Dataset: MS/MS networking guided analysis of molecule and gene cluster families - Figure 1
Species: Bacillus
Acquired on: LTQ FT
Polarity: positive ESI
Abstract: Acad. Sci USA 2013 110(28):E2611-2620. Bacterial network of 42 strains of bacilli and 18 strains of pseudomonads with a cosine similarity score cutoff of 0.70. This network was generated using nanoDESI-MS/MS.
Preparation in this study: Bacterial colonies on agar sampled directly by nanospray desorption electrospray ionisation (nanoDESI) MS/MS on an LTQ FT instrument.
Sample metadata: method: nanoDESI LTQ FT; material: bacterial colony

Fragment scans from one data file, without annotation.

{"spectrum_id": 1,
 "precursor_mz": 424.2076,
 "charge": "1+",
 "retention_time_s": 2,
 "x": [232.2440, 371.2809, 389.2911, 390.2853, 406.3403, 407.4182],
 "abundance": [24, 11, 5, 7, 41, 100]}

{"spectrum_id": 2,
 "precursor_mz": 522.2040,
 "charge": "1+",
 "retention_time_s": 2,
 "x": [354.2507, 363.3232, 391.2520, 405.4174, 419.3990, 433.4523, 449.4822, 459.3861, 461.3878, 463.4790, 475.5020, 477.3574, 485.5052, 502.7949, 503.5894, 504.5144, 505.3934, 520.5791],
 "abundance": [4, 4, 6, 5, 6, 6, 5, 5, 6, 8, 6, 10, 8, 91, 100, 50, 12, 36]}

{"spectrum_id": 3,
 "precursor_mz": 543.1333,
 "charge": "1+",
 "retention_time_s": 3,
 "x": [359.4357, 442.4008, 443.3721, 471.4302, 481.6571, 483.5503, 484.4447, 485.4229, 495.5785, 497.4684, 498.5898, 499.4687, 500.5410, 505.5046, 506.5610, 507.4481, 513.4830, 523.4096, 524.5135, 525.4653, 526.4825, 541.5948],
 "abundance": [5, 5, 7, 7, 10, 13, 5, 9, 11, 24, 9, 11, 6, 5, 7, 12, 8, 52, 92, 100, 32, 5]}

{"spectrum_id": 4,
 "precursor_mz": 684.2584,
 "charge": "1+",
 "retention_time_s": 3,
 "x": [504.4761, 505.4580, 514.5557, 526.7506, 527.5322, 529.4462, 553.1549, 554.2662, 565.4066, 566.5893, 569.4142, 571.4192, 583.4216, 622.5900, 638.7379, 639.7247, 640.6664, 648.5463, 664.6417, 665.5948, 666.5184, 667.6013],
 "abundance": [33, 11, 12, 14, 18, 11, 23, 13, 12, 16, 23, 12, 12, 13, 12, 17, 12, 11, 54, 82, 100, 43]}

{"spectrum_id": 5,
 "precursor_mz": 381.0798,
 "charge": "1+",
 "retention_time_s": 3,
 "x": [140.1151, 180.1381, 201.0492, 202.1413, 250.2227, 251.2710, 263.2001, 265.2474, 269.2290, 270.2398, 277.1813, 296.1962, 297.2285, 320.3970, 326.2617, 334.8414, 336.2132, 337.2542, 344.8047, 362.2953, 363.2762, 364.3412],
 "abundance": [15, 18, 36, 100, 15, 9, 12, 9, 13, 8, 9, 7, 11, 7, 10, 9, 8, 12, 8, 34, 59, 41]}

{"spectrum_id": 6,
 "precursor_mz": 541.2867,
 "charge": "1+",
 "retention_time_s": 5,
 "x": [344.3954, 374.2560, 376.1548, 378.4462, 393.3412, 399.3232, 409.2184, 411.2147, 425.1972, 427.3225, 450.1727, 469.3765, 482.4020, 495.8927, 504.4544, 505.2839, 512.3719, 522.3092, 523.3739, 524.6055, 531.0464, 533.1294],
 "abundance": [13, 14, 12, 17, 13, 11, 26, 27, 15, 28, 11, 13, 12, 13, 15, 20, 14, 100, 62, 49, 19, 14]}

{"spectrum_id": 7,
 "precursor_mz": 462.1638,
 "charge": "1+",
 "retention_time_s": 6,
 "x": [372.3281, 419.3774, 427.5171, 443.3860, 444.9561],
 "abundance": [12, 7, 5, 19, 100]}

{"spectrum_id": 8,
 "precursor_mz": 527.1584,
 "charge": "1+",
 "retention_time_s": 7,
 "x": [185.1439, 313.2173, 325.1476, 347.2501, 365.2466, 387.3204, 389.4696, 414.4402, 424.2917, 425.2479, 467.3275, 470.7741, 508.4506, 509.3570, 510.2375, 511.2510],
 "abundance": [7, 6, 5, 15, 16, 4, 11, 11, 4, 5, 35, 8, 28, 100, 22, 8]}

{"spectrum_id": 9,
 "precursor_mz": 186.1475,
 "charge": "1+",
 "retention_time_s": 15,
 "x": [139.1760, 151.1633, 167.2085],
 "abundance": [8, 100, 28]}

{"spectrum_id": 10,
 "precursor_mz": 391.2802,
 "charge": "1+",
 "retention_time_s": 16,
 "x": [149.0529, 167.1334, 260.8670, 279.0137],
 "abundance": [100, 15, 13, 20]}

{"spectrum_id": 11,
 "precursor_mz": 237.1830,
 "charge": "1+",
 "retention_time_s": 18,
 "x": [161.1608, 180.1911, 201.2039, 219.2104],
 "abundance": [21, 4, 100, 67]}

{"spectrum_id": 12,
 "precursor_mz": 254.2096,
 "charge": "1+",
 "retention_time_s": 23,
 "x": [161.1797, 198.1743, 217.2431, 225.2321, 235.2525, 237.2328],
 "abundance": [4, 5, 11, 4, 30, 100]}

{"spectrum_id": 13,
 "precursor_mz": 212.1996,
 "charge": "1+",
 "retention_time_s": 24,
 "x": [86.0614, 95.0220, 100.0803, 105.1181, 109.1068, 113.0886, 123.1401, 127.1082, 137.1033, 138.1837, 155.1780, 169.9278, 175.1972, 176.1757, 183.2206, 184.1623, 193.2403, 195.2242],
 "abundance": [22, 7, 4, 10, 6, 7, 12, 4, 7, 8, 12, 8, 12, 21, 58, 9, 49, 100]}

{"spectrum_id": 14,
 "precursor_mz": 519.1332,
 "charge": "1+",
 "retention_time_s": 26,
 "x": [260.1980, 305.3487, 340.3428, 347.2400, 361.3065, 380.2819, 391.3305, 403.4506, 418.4365, 432.1978, 453.1645, 460.3217, 466.5220, 473.5280, 475.3755, 492.4548, 500.5449, 501.4666, 502.3035],
 "abundance": [7, 4, 4, 12, 16, 9, 12, 21, 8, 9, 9, 20, 5, 15, 9, 17, 100, 54, 26]}

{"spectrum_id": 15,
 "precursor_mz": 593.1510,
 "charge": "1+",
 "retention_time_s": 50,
 "x": [355.2674, 370.9987, 379.2947, 491.5569, 506.2862, 507.3296, 524.4298, 525.1456, 531.5597, 533.5610, 534.4382, 535.4463, 545.8461, 546.5009, 547.4321, 548.5474, 549.5093, 550.4473, 553.2983, 574.3621, 575.3627, 576.4032],
 "abundance": [54, 8, 8, 6, 6, 11, 5, 7, 10, 8, 5, 8, 6, 6, 11, 28, 15, 7, 6, 52, 100, 36]}

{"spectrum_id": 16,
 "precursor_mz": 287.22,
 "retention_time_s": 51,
 "x": [111.1169, 125.0509, 151.0725, 161.1806, 171.1933, 174.9641, 177.2169, 187.0777, 189.1590, 199.1655, 217.2490, 222.9438, 225.1484, 227.2323, 229.0806, 245.1818, 251.1235, 269.2841, 270.1729],
 "abundance": [6, 8, 7, 6, 4, 12, 5, 6, 7, 19, 5, 11, 14, 12, 9, 7, 6, 100, 8]}

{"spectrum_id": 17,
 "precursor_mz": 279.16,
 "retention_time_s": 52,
 "x": [149.0289, 203.0517, 204.2558, 205.1182, 231.8000],
 "abundance": [36, 7, 29, 100, 7]}

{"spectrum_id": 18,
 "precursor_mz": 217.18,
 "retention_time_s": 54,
 "x": [95.1121, 105.1117, 117.1466, 131.0825, 134.1010, 135.0804, 145.1705, 147.0831, 155.0759, 157.1255, 159.1581, 161.2097, 171.1543, 174.1703, 175.2238, 181.1249, 199.1108, 200.2058],
 "abundance": [8, 8, 11, 5, 11, 4, 5, 58, 43, 20, 17, 11, 10, 4, 12, 5, 100, 16]}

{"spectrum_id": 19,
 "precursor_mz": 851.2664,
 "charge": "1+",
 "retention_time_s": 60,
 "x": [509.2366, 510.3326, 527.3643, 584.5938, 671.3039, 689.3295, 690.3821, 749.6840, 766.7015, 768.6565, 783.2238, 788.7397, 790.5676, 791.5580, 792.5222, 805.5253, 806.6357, 807.6667, 831.6659, 832.6936, 833.6473, 834.6661],
 "abundance": [14, 11, 20, 14, 45, 26, 13, 11, 12, 18, 17, 14, 12, 38, 23, 28, 24, 13, 30, 100, 94, 41]}

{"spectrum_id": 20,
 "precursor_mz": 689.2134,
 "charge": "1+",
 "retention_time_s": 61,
 "x": [347.3110, 365.2748, 467.3764, 509.4360, 510.3480, 527.3211, 528.2977, 569.2877, 629.3359, 630.3644, 671.3043, 672.2385],
 "abundance": [25, 22, 7, 100, 15, 92, 12, 8, 74, 14, 16, 4]}

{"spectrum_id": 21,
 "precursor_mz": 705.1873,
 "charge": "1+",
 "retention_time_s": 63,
 "x": [381.2332, 422.7647, 483.0989, 496.5292, 502.1137, 510.1483, 524.6223, 525.4062, 527.2162, 543.1770, 570.6055, 571.3977, 586.5768, 590.4820, 629.9230, 645.2567, 659.9905, 661.3552, 669.0967, 685.6226, 687.3114, 688.3776],
 "abundance": [37, 17, 18, 21, 15, 23, 20, 17, 29, 25, 19, 20, 22, 23, 16, 64, 20, 18, 19, 56, 100, 28]}

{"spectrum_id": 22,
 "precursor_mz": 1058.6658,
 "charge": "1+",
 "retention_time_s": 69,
 "x": [391.4313, 463.2504, 481.4013, 594.4684, 671.4689, 707.5068, 708.5132, 716.6180, 742.5724, 743.7018, 814.5045, 815.5619, 832.5413, 945.5616, 946.6497, 986.2585, 986.8658, 987.7257, 1030.7014, 1039.3175, 1040.6000, 1041.8433],
 "abundance": [11, 31, 8, 21, 5, 74, 17, 5, 16, 6, 100, 22, 8, 45, 12, 6, 14, 8, 14, 7, 31, 9]}

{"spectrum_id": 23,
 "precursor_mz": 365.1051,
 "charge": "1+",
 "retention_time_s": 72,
 "x": [149.1245, 150.0933, 167.0306, 202.8598, 223.1444, 224.2642, 237.2992, 246.9169, 247.9818, 265.1903, 266.1463, 291.2415, 305.1917, 306.2170, 320.2449, 321.1873, 329.3209, 331.3974, 335.4014, 346.2177, 347.2757, 348.2890],
 "abundance": [76, 38, 9, 21, 6, 6, 6, 96, 100, 20, 26, 7, 42, 8, 8, 11, 10, 9, 14, 32, 60, 22]}

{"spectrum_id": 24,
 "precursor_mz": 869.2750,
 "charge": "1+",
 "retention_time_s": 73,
 "x": [419.4932, 561.4003, 573.5413, 753.4353, 764.9720, 781.7239, 784.5471, 801.0691, 801.8632, 807.6119, 809.6138, 810.8749, 811.7802, 821.7278, 822.7037, 823.6654, 824.6893, 825.5963, 849.7355, 850.6887, 851.6907, 852.8208],
 "abundance": [15, 13, 12, 12, 24, 13, 19, 23, 18, 26, 16, 17, 12, 14, 25, 56, 18, 26, 59, 90, 100, 28]}

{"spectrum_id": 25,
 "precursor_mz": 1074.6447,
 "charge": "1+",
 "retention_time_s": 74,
 "x": [499.2505, 779.6064, 835.8958, 901.6616, 915.9707, 917.8303, 921.9717, 971.7318, 973.6222, 1004.1071, 1012.6527, 1013.4469, 1015.5852, 1016.5651, 1027.6287, 1028.6610, 1029.4972, 1030.2102, 1039.1891, 1055.8505, 1056.9330, 1058.0153],
 "abundance": [20, 18, 17, 26, 20, 17, 17, 22, 17, 31, 18, 23, 16, 17, 41, 22, 18, 45, 18, 100, 70, 42]}

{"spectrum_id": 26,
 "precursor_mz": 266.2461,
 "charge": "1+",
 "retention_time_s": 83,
 "x": [119.1147, 122.9996, 125.1388, 139.0212, 159.1593, 165.1766, 172.9783, 175.1823, 191.1891, 203.1423, 205.1646, 207.1854, 229.2514, 247.1684, 249.2988, 251.1349],
 "abundance": [5, 14, 9, 16, 12, 4, 6, 81, 6, 9, 15, 6, 23, 46, 100, 50]}

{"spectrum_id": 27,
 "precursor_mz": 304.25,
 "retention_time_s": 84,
 "x": [199.1360, 285.2322, 286.1536, 287.0151],
 "abundance": [8, 13, 6, 100]}

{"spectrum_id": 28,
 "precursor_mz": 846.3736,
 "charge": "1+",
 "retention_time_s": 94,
 "x": [438.4675, 458.4344, 612.9747, 616.7008, 647.1333, 671.4915, 705.3488, 716.4268, 724.5265, 730.4503, 749.2854, 785.1788, 800.9131, 802.5859, 805.4910, 809.0403, 822.7532, 826.7985, 827.4690, 828.0878, 828.9218, 829.5571],
 "abundance": [8, 8, 10, 9, 12, 9, 9, 14, 10, 11, 9, 8, 16, 16, 10, 15, 10, 100, 15, 45, 12, 12]}

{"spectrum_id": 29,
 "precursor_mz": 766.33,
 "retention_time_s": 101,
 "x": [398.2867, 534.4315, 535.4503, 536.4508, 537.5996, 543.6579, 557.6326, 566.2619, 566.9625, 574.2250, 650.4160, 720.2118, 721.5594, 734.1931, 735.2172, 743.1515, 744.3606, 747.3486, 748.4402, 751.2040, 756.3239, 757.0657],
 "abundance": [13, 75, 65, 31, 12, 7, 16, 72, 12, 6, 14, 7, 10, 29, 11, 100, 18, 47, 21, 21, 83, 19]}

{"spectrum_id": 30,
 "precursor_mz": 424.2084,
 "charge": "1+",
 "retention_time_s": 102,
 "x": [232.2318, 233.2395, 252.2626, 372.3064, 390.3275, 391.2915, 407.3513, 408.4862, 409.2872],
 "abundance": [10, 15, 6, 10, 5, 7, 47, 100, 14]}

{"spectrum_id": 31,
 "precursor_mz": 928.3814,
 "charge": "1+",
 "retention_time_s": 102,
 "x": [424.2919, 425.2802, 504.2519, 585.2695, 724.3011, 756.4353, 781.0865, 796.5702, 815.5741, 831.2732, 867.7607, 872.6736, 883.2074, 884.6578, 888.2676, 899.8768, 909.0413, 909.6930, 910.3734, 911.2909, 912.4777, 914.5300],
 "abundance": [54, 27, 51, 22, 19, 16, 18, 16, 18, 90, 19, 18, 16, 36, 16, 18, 59, 44, 100, 88, 17, 17]}

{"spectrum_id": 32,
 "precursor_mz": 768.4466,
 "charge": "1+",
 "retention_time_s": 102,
 "x": [407.2593, 426.1310, 434.3749, 515.4982, 516.3522, 554.9760, 588.4417, 596.3339, 597.2372, 653.3988, 717.4692, 736.3020, 737.3986, 745.1615, 746.2306, 749.3521, 750.4778, 751.4381, 753.2892, 754.2393, 758.3221, 759.3005],
 "abundance": [17, 25, 15, 98, 100, 15, 14, 45, 98, 21, 14, 28, 43, 41, 41, 70, 73, 18, 15, 19, 69, 22]}

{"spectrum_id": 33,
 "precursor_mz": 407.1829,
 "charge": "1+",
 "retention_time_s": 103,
 "x": [180.1781, 232.1472, 233.0613, 245.1761, 250.2372, 287.1078, 317.2164, 319.2189, 329.2122, 347.0995, 348.2094, 362.2118, 363.2173, 370.4417, 371.3443, 372.3123, 388.2842, 389.2927, 390.2281, 391.2013, 398.1206, 398.7868],
 "abundance": [17, 9, 7, 5, 16, 6, 6, 5, 6, 13, 7, 6, 4, 6, 15, 19, 20, 32, 100, 11, 13, 5]}

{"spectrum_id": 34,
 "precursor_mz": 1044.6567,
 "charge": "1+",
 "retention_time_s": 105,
 "x": [391.3970, 463.3037, 594.4054, 693.4481, 707.4732, 708.5928, 728.5302, 729.6118, 800.5480, 801.5809, 814.4675, 815.5483, 931.5808, 932.6422, 945.5953, 946.6229, 972.7478, 973.7388, 1008.7029, 1016.6495, 1026.5682, 1027.7125],
 "abundance": [20, 51, 35, 26, 98, 32, 20, 14, 100, 41, 23, 13, 49, 27, 18, 16, 25, 16, 12, 18, 95, 19]}

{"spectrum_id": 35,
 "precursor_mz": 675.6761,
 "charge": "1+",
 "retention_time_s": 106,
 "x": [407.1794, 408.2051, 423.1270, 467.1315, 510.7369, 511.9931, 527.0566, 528.3362, 546.3302, 554.3334, 555.2963, 614.1915, 615.1571, 616.1496, 630.2072, 631.0414, 653.4014, 656.4558, 657.4474, 658.2515, 659.0175, 661.9731],
 "abundance": [80, 21, 16, 43, 17, 23, 69, 26, 16, 20, 20, 22, 34, 25, 28, 20, 16, 100, 68, 31, 16, 20]}

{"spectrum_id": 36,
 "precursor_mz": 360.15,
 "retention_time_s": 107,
 "x": [129.1650, 175.1173, 213.9739, 239.1411, 240.1476, 246.1640, 269.0764, 299.1078, 300.1374, 301.0807, 303.0557, 313.2945, 315.2856, 325.1773, 341.2065, 342.1575, 343.1253, 344.3105, 350.1104, 350.8705, 351.7370, 353.2987],
 "abundance": [7, 8, 9, 30, 6, 7, 7, 100, 10, 7, 8, 9, 22, 12, 59, 44, 39, 10, 33, 26, 30, 9]}

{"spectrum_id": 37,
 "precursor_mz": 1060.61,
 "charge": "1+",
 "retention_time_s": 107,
 "x": [391.4098, 463.3924, 464.4287, 481.4138, 594.4834, 595.5164, 707.5968, 708.5730, 723.5310, 742.6488, 743.6296, 814.6237, 815.5765, 816.5604, 945.8756, 946.7137, 947.6511, 987.7546, 1031.7351, 1040.8431, 1041.7180, 1042.6904],
 "abundance": [13, 32, 18, 8, 19, 13, 70, 71, 8, 12, 16, 68, 100, 22, 26, 39, 8, 22, 17, 8, 36, 16]}

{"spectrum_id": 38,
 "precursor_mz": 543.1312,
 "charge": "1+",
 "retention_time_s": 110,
 "x": [364.1960, 365.1726, 374.1765, 397.1631, 399.1597, 424.1484, 430.2045, 454.1555, 454.8550, 470.5182, 477.0697, 484.3320, 485.3163, 498.0999, 499.0727, 509.2725, 514.2797, 526.1434, 527.2985, 528.2646, 535.0579, 536.0250],
 "abundance": [14, 100, 10, 13, 11, 11, 15, 16, 15, 10, 10, 28, 11, 17, 13, 11, 10, 68, 51, 32, 21, 31]}

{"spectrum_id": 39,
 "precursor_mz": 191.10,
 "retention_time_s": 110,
 "x": [123.0331, 172.1397, 173.1449, 174.1600, 182.1437],
 "abundance": [17, 23, 100, 20, 8]}

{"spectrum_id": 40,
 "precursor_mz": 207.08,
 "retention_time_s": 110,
 "x": [123.0303, 147.0936, 162.0290, 163.1775, 186.0083, 188.1641, 189.1238, 190.0715],
 "abundance": [7, 4, 8, 7, 4, 26, 100, 17]}

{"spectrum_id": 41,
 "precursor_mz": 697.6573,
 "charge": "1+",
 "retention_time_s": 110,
 "x": [429.1419, 527.2031, 528.2264, 535.2126, 549.3755, 550.2165, 576.1648, 577.1798, 636.0652, 637.0547, 678.3326, 679.2618],
 "abundance": [11, 100, 14, 4, 7, 6, 8, 5, 6, 7, 10, 10]}

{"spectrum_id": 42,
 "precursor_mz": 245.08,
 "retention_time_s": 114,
 "x": [130.1595, 147.1222, 148.1703, 155.1600, 174.1802, 176.2045, 177.1254, 185.2184, 186.1938, 198.2201, 199.2108, 209.2189, 223.8992, 226.2329, 227.1282, 235.8064, 237.2782, 238.9609],
 "abundance": [5, 6, 9, 6, 4, 8, 5, 19, 11, 6, 8, 10, 14, 100, 81, 17, 5, 5]}

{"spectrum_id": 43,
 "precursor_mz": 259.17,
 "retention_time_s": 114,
 "x": [90.0380, 122.9492, 141.1258, 142.0806, 170.8575, 186.8964, 191.1344, 197.1740, 199.2063, 200.9588, 213.0781, 214.1595, 215.1896, 222.1236, 224.2836, 229.2134, 240.1478, 241.1037, 242.1930, 249.9265, 250.7221, 253.2457],
 "abundance": [12, 27, 93, 9, 11, 7, 45, 9, 12, 8, 28, 45, 26, 25, 7, 7, 100, 75, 24, 16, 19, 11]}

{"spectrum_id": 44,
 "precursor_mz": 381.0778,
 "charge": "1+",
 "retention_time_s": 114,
 "x": [202.1167, 203.1930, 269.2271, 294.3071, 314.0803, 336.0855, 339.2863, 364.2290, 365.2142, 366.2391, 367.2890, 373.1026, 373.9906],
 "abundance": [100, 86, 4, 4, 5, 7, 8, 17, 13, 24, 5, 7, 10]}

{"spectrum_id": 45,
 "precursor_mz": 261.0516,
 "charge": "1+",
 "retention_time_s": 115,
 "x": [84.0721, 129.0894, 130.1700, 147.0800, 148.1764, 172.2006, 173.0243, 180.1763, 192.0885, 193.0811, 201.2524, 215.1682, 216.2578, 217.2504, 224.0549, 225.1735, 227.0314, 242.1447, 243.1047, 244.2209, 252.1545, 252.7837],
 "abundance": [10, 34, 5, 11, 14, 19, 44, 6, 11, 11, 10, 15, 5, 5, 4, 6, 4, 71, 88, 100, 11, 7]}

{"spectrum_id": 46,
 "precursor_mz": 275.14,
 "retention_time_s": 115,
 "x": [147.1048, 156.0620, 157.0575, 158.1359, 184.2036, 185.1804, 186.1739, 191.0164, 193.1010, 207.1078, 215.0757, 228.1225, 229.1963, 231.1620, 238.1792, 244.1644, 256.1352, 257.1707, 258.2563, 259.1464, 265.3001, 266.2660],
 "abundance": [14, 58, 60, 68, 11, 22, 45, 24, 20, 52, 14, 42, 23, 15, 14, 11, 97, 74, 41, 20, 100, 19]}

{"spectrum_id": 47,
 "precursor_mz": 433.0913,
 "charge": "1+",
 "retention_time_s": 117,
 "x": [207.0540, 253.0043, 267.2043, 313.0959, 327.0111, 344.1272, 353.1951, 365.1761, 373.1184, 387.0422, 414.1819, 415.1958, 416.2412, 423.2542, 424.1589],
 "abundance": [45, 4, 6, 8, 8, 5, 4, 100, 5, 79, 12, 16, 6, 5, 5]}

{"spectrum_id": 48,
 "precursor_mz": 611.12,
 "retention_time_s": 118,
 "x": [223.0985, 268.1708, 355.1737, 356.2456, 403.0879, 430.2423, 431.1003, 445.0507, 460.1443, 463.1446, 464.1399, 476.2515, 505.0636, 520.0564, 527.2783, 543.1902, 564.3537, 565.0897, 591.6215, 592.2756, 593.1999, 594.0397],
 "abundance": [20, 13, 87, 18, 16, 10, 16, 27, 24, 13, 15, 12, 11, 12, 100, 94, 25, 94, 14, 33, 46, 24]}

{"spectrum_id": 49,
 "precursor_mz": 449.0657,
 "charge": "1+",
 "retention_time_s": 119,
 "x": [223.0929, 268.2430, 329.2392, 332.3086, 358.0424, 365.1749, 381.0712, 388.3124, 389.1092, 390.1844, 402.2079, 403.0951, 404.3678, 412.1790, 413.3097, 420.4577, 429.7779, 430.3950, 431.3357, 432.2738, 439.0247, 440.4095],
 "abundance": [64, 4, 7, 4, 4, 13, 60, 5, 6, 4, 13, 100, 5, 4, 7, 5, 9, 26, 59, 12, 12, 8]}

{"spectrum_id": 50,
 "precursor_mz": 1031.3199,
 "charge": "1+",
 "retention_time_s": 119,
 "x": [391.4166, 463.3957, 481.3643, 594.4625, 693.5070, 707.4719, 708.5044, 714.5294, 786.5256, 787.5653, 800.5314, 868.2758, 917.6171, 918.6603, 931.5879, 932.8424, 958.6674, 959.7523, 970.2407, 1002.7827, 1012.5885, 1013.6050],
 "abundance": [16, 48, 11, 35, 46, 89, 19, 27, 100, 26, 48, 17, 57, 11, 28, 17, 30, 13, 31, 19, 45, 12]}

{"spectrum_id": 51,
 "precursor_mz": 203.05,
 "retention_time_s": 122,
 "x": [83.1062, 112.0599, 129.1095, 135.1485, 142.1124, 143.0327, 158.0578, 174.1284, 183.1753, 184.2199, 185.2334, 192.0025],
 "abundance": [13, 11, 13, 4, 100, 10, 5, 6, 24, 6, 17, 19]}

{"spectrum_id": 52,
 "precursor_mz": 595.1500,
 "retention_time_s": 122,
 "x": [350.3482, 351.1080, 415.0734, 429.3795, 447.2661, 448.2257, 460.1496, 463.1824, 474.0555, 526.1508, 527.3580, 534.0554, 535.0846, 548.0488, 549.0560, 550.1302, 558.0557, 559.1862, 576.2682, 577.2308, 578.2218, 585.7890],
 "abundance": [18, 20, 24, 19, 29, 19, 17, 14, 17, 26, 99, 25, 28, 22, 45, 17, 17, 17, 100, 65, 19, 45]}

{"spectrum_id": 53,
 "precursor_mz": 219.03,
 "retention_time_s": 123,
 "x": [130.1620, 148.1689, 149.8681, 151.0649, 159.1401, 173.1027, 174.1782, 175.1917, 177.2240, 183.1370, 184.1684, 200.1337, 201.1628],
 "abundance": [4, 32, 4, 9, 10, 5, 9, 21, 5, 6, 7, 100, 75]}

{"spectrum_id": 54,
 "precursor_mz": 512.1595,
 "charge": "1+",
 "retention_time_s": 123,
 "x": [331.1505, 349.1843, 374.1183, 384.3605, 391.1825, 392.1806, 421.2000, 437.3854, 442.9894, 444.0431, 445.2125, 451.1983, 452.1339, 453.3465, 466.7061, 468.4562, 482.7783, 493.2765, 494.2678, 495.3111, 501.5933, 502.5923],
 "abundance": [29, 20, 11, 13, 18, 28, 13, 12, 14, 11, 20, 20, 21, 12, 11, 11, 11, 100, 67, 13, 21, 26]}

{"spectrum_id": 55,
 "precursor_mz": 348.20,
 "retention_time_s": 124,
 "x": [185.0954, 203.0549, 213.1977, 227.1672, 231.1584, 232.1670, 264.2188, 276.2226, 287.2007, 288.2537, 289.1996, 301.0824, 302.3294, 303.2115, 304.1586, 305.1949, 311.3190, 320.2896, 329.1768, 330.1865, 331.2471, 338.2550],
 "abundance": [100, 22, 14, 12, 21, 12, 16, 11, 26, 25, 11, 12, 15, 18, 19, 15, 14, 11, 81, 76, 39, 13]}

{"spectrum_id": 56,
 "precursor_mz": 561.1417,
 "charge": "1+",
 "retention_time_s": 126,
 "x": [219.1951, 374.2390, 389.1835, 391.1904, 392.2096, 398.9520, 400.1929, 406.1877, 414.2119, 441.1754, 445.2240, 470.1340, 476.0904, 494.1681, 499.6031, 500.2381, 515.0428, 516.2258, 518.2920, 542.3004, 543.1530, 544.2017],
 "abundance": [41, 16, 25, 17, 18, 21, 18, 20, 17, 25, 27, 19, 17, 20, 19, 17, 21, 25, 45, 76, 100, 75]}

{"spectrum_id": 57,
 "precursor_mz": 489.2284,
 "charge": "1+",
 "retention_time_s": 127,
 "x": [260.2643, 320.2751, 326.1539, 330.1929, 334.3108, 341.2162, 357.2871, 358.2996, 359.2779, 360.4448, 368.1487, 373.3260, 404.0919, 417.3470, 442.2108, 444.1138, 445.4209, 458.3675, 460.3278, 470.3534, 471.3085, 472.3477],
 "abundance": [16, 14, 17, 14, 12, 12, 26, 17, 12, 15, 15, 17, 13, 21, 16, 20, 15, 20, 13, 91, 100, 28]}

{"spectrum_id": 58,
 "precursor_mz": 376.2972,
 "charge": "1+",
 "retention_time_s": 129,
 "x": [140.1646, 177.2144, 201.1969, 230.1942, 238.2883, 244.2240, 249.2637, 258.2845, 260.2742, 261.2508, 272.1354, 285.3260, 286.1909, 287.1668, 315.1489, 329.7374, 331.2539, 345.3036, 357.1401, 358.3203, 359.2099, 360.4138],
 "abundance": [18, 5, 5, 12, 11, 17, 6, 61, 15, 5, 6, 7, 5, 6, 17, 5, 8, 9, 100, 56, 39, 8]}

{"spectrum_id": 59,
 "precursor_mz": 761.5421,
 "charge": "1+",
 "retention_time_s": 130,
 "x": [527.2227, 569.2071, 613.2817, 614.2841, 645.4207, 646.5968, 647.4849, 699.3397, 716.4728, 717.3350, 718.2150, 724.3966, 725.3926, 729.2535, 730.1860, 732.2433, 739.2208, 742.3793, 743.4357, 744.4293, 746.6201, 751.6511],
 "abundance": [23, 15, 21, 14, 22, 17, 12, 11, 23, 21, 13, 11, 17, 13, 36, 11, 21, 71, 100, 36, 16, 50]}

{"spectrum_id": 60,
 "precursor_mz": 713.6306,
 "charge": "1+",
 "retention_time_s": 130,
 "x": [208.1406, 371.2186, 445.2147, 468.3831, 527.2335, 528.2383, 541.1895, 543.1713, 544.3020, 565.1796, 566.1808, 592.2592, 597.4492, 598.3702, 652.4156, 655.3485, 669.3793, 677.3577, 694.3922, 695.3518, 696.3487, 697.3783],
 "abundance": [53, 14, 13, 22, 100, 20, 16, 61, 15, 19, 16, 14, 14, 14, 13, 13, 23, 14, 69, 72, 45, 17]}

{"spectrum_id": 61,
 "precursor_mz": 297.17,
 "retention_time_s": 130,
 "x": [140.1823, 168.1262, 179.2117, 195.2477, 206.0965, 207.1044, 233.2379, 236.2974, 237.1415, 242.2538, 250.2252, 251.1174, 252.1412, 253.2130, 260.1832, 261.1875, 266.1403, 268.3055, 278.1802, 279.2469, 280.2392, 281.2925],
 "abundance": [8, 26, 7, 9, 13, 17, 7, 11, 17, 8, 22, 23, 81, 38, 16, 11, 11, 16, 82, 100, 31, 9]}

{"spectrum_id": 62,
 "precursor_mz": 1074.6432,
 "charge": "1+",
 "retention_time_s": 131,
 "x": [479.3902, 480.3957, 610.5902, 611.5820, 723.6034, 724.6171, 725.5786, 733.6407, 758.6115, 759.6335, 830.6727, 831.5623, 832.5463, 961.8776, 962.6824, 963.6162, 1002.7452, 1003.6974, 1004.7047, 1047.6959, 1057.6561, 1058.6545],
 "abundance": [18, 9, 10, 7, 54, 55, 16, 6, 9, 13, 67, 100, 32, 20, 30, 13, 7, 21, 8, 16, 15, 6]}

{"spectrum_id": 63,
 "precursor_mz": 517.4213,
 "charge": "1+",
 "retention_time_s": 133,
 "x": [264.2264, 336.3599, 345.2809, 354.3922, 401.0263, 403.4485, 404.2999, 406.9292, 426.4626, 429.3363, 435.1212, 435.9322, 458.2295, 459.2929, 472.3084, 473.1241, 486.2899, 498.3511, 499.3485, 500.4547, 507.1864, 508.1085],
 "abundance": [19, 32, 54, 21, 24, 19, 20, 16, 58, 14, 24, 37, 14, 24, 16, 21, 27, 100, 81, 20, 58, 22]}
